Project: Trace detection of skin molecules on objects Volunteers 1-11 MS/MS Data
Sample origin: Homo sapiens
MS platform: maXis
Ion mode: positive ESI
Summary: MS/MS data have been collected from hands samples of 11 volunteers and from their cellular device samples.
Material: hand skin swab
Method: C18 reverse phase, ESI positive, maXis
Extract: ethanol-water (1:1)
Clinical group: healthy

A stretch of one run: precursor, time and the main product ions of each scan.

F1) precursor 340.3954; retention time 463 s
340.3921 100
301.2108 27
305.2298 20
296.1973 20
156.1493 18
285.7452 17
314.2004 16
98.1064 15
204.1198 15
301.3747 15
82.9453 15
169.1979 15
285.2243 15
332.2233 15

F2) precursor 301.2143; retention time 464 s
83.0849 100
107.0728 95
281.1449 91
258.2506 81
110.1007 77
230.9780 70
235.1223 65
299.3586 58
259.2562 56
266.2801 54
123.0752 53
226.8615 53
282.2832 49
262.1485 46

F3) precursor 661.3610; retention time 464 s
661.3568 100
541.4013 26
287.1829 19
301.2128 16
416.2631 16
508.8034 15
249.1528 15
659.3342 14
195.1479 14
413.3507 14
254.1345 14
303.7413 14
413.8441 13
331.2177 13

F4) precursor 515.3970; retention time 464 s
515.3923 100
257.2484 25
239.2395 16
258.2513 15
221.2313 9
165.1659 9
91.9802 8
199.1215 8
226.9963 8
427.2666 8
362.9479 8
453.3301 8
513.1643 8
385.6513 8

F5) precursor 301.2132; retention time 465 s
301.2116 100
258.2521 42
188.1735 19
187.1682 16
83.0866 15
259.2516 14
217.1127 13
128.1481 13
241.2362 13
240.2580 12
211.8726 10
276.2538 8
298.3371 8
259.8073 7

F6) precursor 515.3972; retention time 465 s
515.3916 100
241.2610 10
137.1333 10
193.1855 9
513.3980 9
275.2553 9
513.7947 9
483.4520 8
504.1746 8
513.7271 8
239.2602 8
441.1742 8
81.0686 8
297.1291 8

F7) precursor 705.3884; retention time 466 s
705.3815 100
585.4351 25
703.4704 21
586.4291 15
333.1428 13
235.0367 13
396.2803 13
365.2510 12
662.4164 11
625.4864 11
334.1460 11
431.2260 11
265.1029 10
567.3633 10

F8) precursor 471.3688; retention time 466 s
471.3667 100
423.8080 10
422.3517 8
441.1414 7
336.3291 7
433.3768 7
459.7939 7
315.2947 6
413.2698 6
426.2518 6
430.2441 6
446.8113 6
361.1466 6
193.8221 6

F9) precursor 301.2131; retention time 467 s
301.2148 100
239.2370 38
258.2627 34
240.2371 33
97.1025 28
96.9242 26
299.1866 22
259.2488 21
100.0864 21
249.0618 21
136.0706 20
299.1453 18
154.9886 18
230.8661 15

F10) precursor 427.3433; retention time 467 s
427.3400 100
425.2843 14
385.1750 8
387.2231 7
173.1716 7
345.2360 7
275.3228 7
121.1127 6
249.1591 6
358.8409 6
90.9759 5
181.1230 5
424.9921 5
158.9605 5

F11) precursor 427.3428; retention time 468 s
427.3393 100
90.9760 16
101.9295 7
397.2915 7
323.9100 7
275.2603 7
158.9582 6
224.1350 6
345.0996 6
360.2253 6
108.0527 6
325.2681 5
425.4875 5
338.1630 5

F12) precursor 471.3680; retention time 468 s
471.3649 100
124.0769 13
469.3280 13
212.1656 11
213.1140 11
229.1983 11
407.3225 10
450.2574 10
451.4482 10
231.1748 10
262.8416 10
406.3253 10
466.0248 9
312.2793 9

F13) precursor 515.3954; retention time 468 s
515.3922 100
508.3510 13
103.0712 13
275.2538 13
406.3293 12
370.3477 12
399.2244 12
507.8581 12
483.8206 12
182.1284 12
467.8134 12
499.4087 12
149.0547 11
133.0875 11

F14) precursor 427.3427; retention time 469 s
427.3398 100
425.2853 9
400.3377 8
158.9631 7
188.1030 7
268.2767 7
272.0491 7
295.2266 7
166.9987 5
220.2542 5
226.9455 5
97.0203 5
120.0993 5
338.3468 5

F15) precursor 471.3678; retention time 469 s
471.3623 100
469.3536 12
254.1569 10
204.2224 9
332.7897 8
406.3329 8
438.2598 8
455.3526 7
189.0479 7
218.9367 7
249.1185 7
218.9868 6
469.2957 6
451.3448 6

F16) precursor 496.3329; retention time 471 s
496.3278 100
133.0898 21
414.1318 21
452.8141 20
362.9330 20
493.3822 18
369.2576 17
457.3028 16
342.3009 15
201.0911 14
301.7863 14
482.2686 14
415.3996 14
362.9671 13

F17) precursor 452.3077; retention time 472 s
452.3068 100
356.1899 15
298.2380 14
89.0644 14
415.1888 14
107.9700 12
449.3839 11
151.0988 11
414.2774 10
423.0961 10
433.2611 10
450.3246 9
215.1452 8
340.2763 8

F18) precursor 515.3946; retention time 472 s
515.3942 100
249.1561 15
329.1786 15
154.0714 14
386.2493 14
309.0540 14
366.1683 13
513.2772 13
365.2821 13
513.3650 12
496.3995 11
158.9681 11
313.3238 11
481.3125 11

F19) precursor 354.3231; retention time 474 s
331.3007 100
354.3187 86
128.0648 48
330.8870 46
331.3503 46
295.2928 45
111.1234 44
275.2498 40
321.1660 39
332.3052 37
310.3065 36
352.2515 36
158.9678 33
103.0507 31

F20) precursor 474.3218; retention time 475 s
471.3651 100
474.3192 86
472.3681 56
406.3250 44
407.3299 37
397.3501 32
405.2146 23
217.1391 22
387.7707 21
313.2740 20
325.8810 20
407.3914 20
360.3114 18
464.3422 16

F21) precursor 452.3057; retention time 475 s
452.3048 100
89.0605 43
441.8178 41
428.2616 37
90.9758 33
282.2695 30
407.2871 30
206.1908 29
189.0121 27
450.4252 26
312.2153 25
347.3823 25
424.3318 25
382.3032 24

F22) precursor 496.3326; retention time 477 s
496.3297 100
226.9488 34
381.2999 24
323.1833 23
136.0775 19
99.1197 19
373.7153 17
421.2772 17
144.1159 16
358.3022 16
459.3162 16
485.8562 16
377.2223 15
480.0954 15

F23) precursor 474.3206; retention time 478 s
474.3141 100
406.3295 89
360.3146 28
472.3332 28
95.0866 22
432.3465 21
217.1422 20
351.1964 19
269.9633 19
218.1487 18
173.1350 18
471.3346 18
408.2876 18
471.3850 17

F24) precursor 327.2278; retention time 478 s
327.2295 100
283.2732 48
216.9313 43
289.1614 41
284.2850 38
325.3251 38
95.0866 33
299.1969 31
291.1840 30
224.7545 29
107.0811 23
299.2589 23
325.2354 23
148.1260 19

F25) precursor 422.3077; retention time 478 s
420.2126 100
87.0469 95
134.9963 95
313.2075 91
420.3594 89
369.3109 73
408.3479 70
347.2567 55
386.2622 55

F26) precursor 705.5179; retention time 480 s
705.5121 100
226.9512 4
703.4423 4
623.8899 4
162.0163 3
612.0439 3
412.2299 3
430.9179 3
703.0496 3
349.1299 2
263.1212 2
528.7374 2
687.6310 2
362.9091 2

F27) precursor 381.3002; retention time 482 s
338.3400 100
381.2974 71
128.9509 20
321.3082 17
201.0456 16
119.0899 15
207.2059 15
183.9308 14
95.0826 14
175.0715 14
282.2795 13
325.1812 13
142.1219 12
153.1517 12

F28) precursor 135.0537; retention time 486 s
135.0510 100
135.0817 53

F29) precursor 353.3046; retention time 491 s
353.3033 100
139.0870 13
331.3058 12
264.8832 12
97.1045 11
338.3366 10
83.0487 10
147.0866 10
312.0190 9
186.0328 9
295.2846 9
313.2921 9
323.3552 9
301.1335 8

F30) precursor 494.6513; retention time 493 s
424.3149 100
463.2715 57
424.6720 50
465.3199 50
472.2701 49
90.9777 47
111.1150 46
357.1660 45
276.1581 44
313.2776 44
323.1724 41
173.0720 41
147.1157 38
185.1168 38
